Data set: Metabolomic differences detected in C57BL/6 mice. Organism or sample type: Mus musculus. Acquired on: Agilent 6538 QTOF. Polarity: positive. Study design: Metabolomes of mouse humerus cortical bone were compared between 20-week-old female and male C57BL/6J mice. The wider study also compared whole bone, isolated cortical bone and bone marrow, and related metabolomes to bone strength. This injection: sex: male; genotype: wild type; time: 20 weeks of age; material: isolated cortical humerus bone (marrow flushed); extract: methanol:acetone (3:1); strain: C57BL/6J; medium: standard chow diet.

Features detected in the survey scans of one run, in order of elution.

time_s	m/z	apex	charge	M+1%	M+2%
1366	845.790	2.3e3	1	64	57
1366	913.778	2.1e3	-	-	-
1366	447.283	1.7e3	-	-	-
1366	1049.749	1.6e3	-	-	-
1366	998.754	1.3e3	-	-	-
1366	699.783	1.3e3	-	-	-
1366	971.736	1.1e3	1	93	-
1366	643.826	1.1e3	-	-	-
1366	835.760	1.1e3	-	-	-
1366	1007.774	1.1e3	-	-	-
1368	556.856	4.9e3	-	-	-
1368	295.147	2.8e3	-	-	-
1368	693.843	2.8e3	-	-	-
1368	410.847	2.3e3	-	-	-
1368	718.845	1.9e3	-	-	-
1368	161.013	1.8e3	-	-	-
1368	684.795	1.7e3	-	-	-
1368	736.831	1.4e3	-	-	-
1368	981.764	1.4e3	-	-	-
1368	862.782	1.2e3	-	-	-
1368	464.900	1.1e3	-	-	-
1368	260.942	1.1e3	-	-	-
1368	640.803	1.1e3	-	-	-
1369	750.783	2.2e3	1	66	-
1369	786.826	2.2e3	-	-	-
1369	389.243	2.1e3	-	-	-
1369	478.838	1.9e3	-	-	-
1369	1022.728	1.6e3	-	-	-
1369	996.730	1.3e3	1	63	-
1369	609.871	1.2e3	-	-	-
1369	1226.684	1.2e3	-	-	-
1369	956.745	1.2e3	-	-	-
1369	903.746	1.1e3	-	-	-
1371	218.915	8.3e3	-	-	-
1371	776.790	1.9e3	-	-	-
1371	228.954	1.5e3	-	-	-
1371	888.757	1.4e3	-	-	-
1371	939.785	1.1e3	-	-	-
1372	666.822	2.8e3	-	-	-
1372	231.058	2.4e3	-	-	-
1372	761.829	1.7e3	-	-	-
1372	242.933	1.2e3	-	-	-
1372	1253.709	1.1e3	-	-	-
1373	705.573	2.5e3	-	-	-
1373	349.176	2.3e3	-	-	-
1373	273.160	1.9e3	-	-	-
1373	189.134	1.7e3	-	-	-
1373	449.352	1.4e3	-	-	-
1375	598.842	3.6e3	-	-	-
1375	298.965	2.6e3	-	-	-
1375	641.825	2.0e3	-	-	-
1375	291.110	1.9e3	-	-	-
1375	886.762	1.6e3	-	-	-
1375	480.834	1.4e3	-	-	-
1375	829.814	1.4e3	-	-	-
1375	355.279	1.3e3	-	-	-
1375	406.944	1.1e3	-	-	-
1376	557.866	2.2e3	-	-	-
1376	830.806	1.5e3	-	-	-
1376	453.164	1.1e3	-	-	-
1377	104.954	3.7e3	-	-	-
1377	213.144	2.2e3	-	-	-
1377	614.810	2.0e3	-	-	-
1377	870.785	2.0e3	-	-	-
1377	337.097	1.5e3	-	-	-
1377	1142.741	1.4e3	-	-	-
1379	404.905	7.2e3	-	-	-
1379	270.975	6.5e3	-	-	-
1379	447.901	3.7e3	-	-	-
1379	163.125	1.5e3	-	-	-
1379	804.829	1.5e3	-	-	-
1379	165.135	1.4e3	-	-	-
1379	678.892	1.1e3	-	-	-
1379	1008.782	1.1e3	-	-	-
1380	844.782	1.7e3	-	-	-
1380	369.258	1.6e3	-	-	-
1380	169.168	1.5e3	-	-	-
1380	1090.716	1.4e3	-	-	-
1380	668.853	1.4e3	-	-	-
1380	940.797	1.3e3	-	-	-
1380	1116.726	1.2e3	-	-	-
1381	352.890	6.6e3	-	-	-
1381	379.913	2.5e3	-	-	-
1381	530.847	2.2e3	-	-	-
1381	734.812	2.2e3	-	-	-
1381	315.187	1.1e3	-	-	-
1383	394.883	1.6e3	-	-	-
1383	708.800	1.5e3	-	-	-
1383	616.804	1.3e3	-	-	-
1384	802.797	2.3e3	-	-	-
1384	542.919	1.5e3	-	-	-
1384	548.818	1.5e3	-	-	-
1384	146.093	1.4e3	-	-	-
1384	326.889	1.4e3	-	-	-
1384	337.104	1.1e3	-	-	-
1384	656.783	1.1e3	-	-	-
1384	1200.694	1.0e3	-	-	-
1386	812.830	2.6e3	-	-	-
1386	412.844	1.7e3	-	-	-
1386	320.949	1.2e3	-	-	-
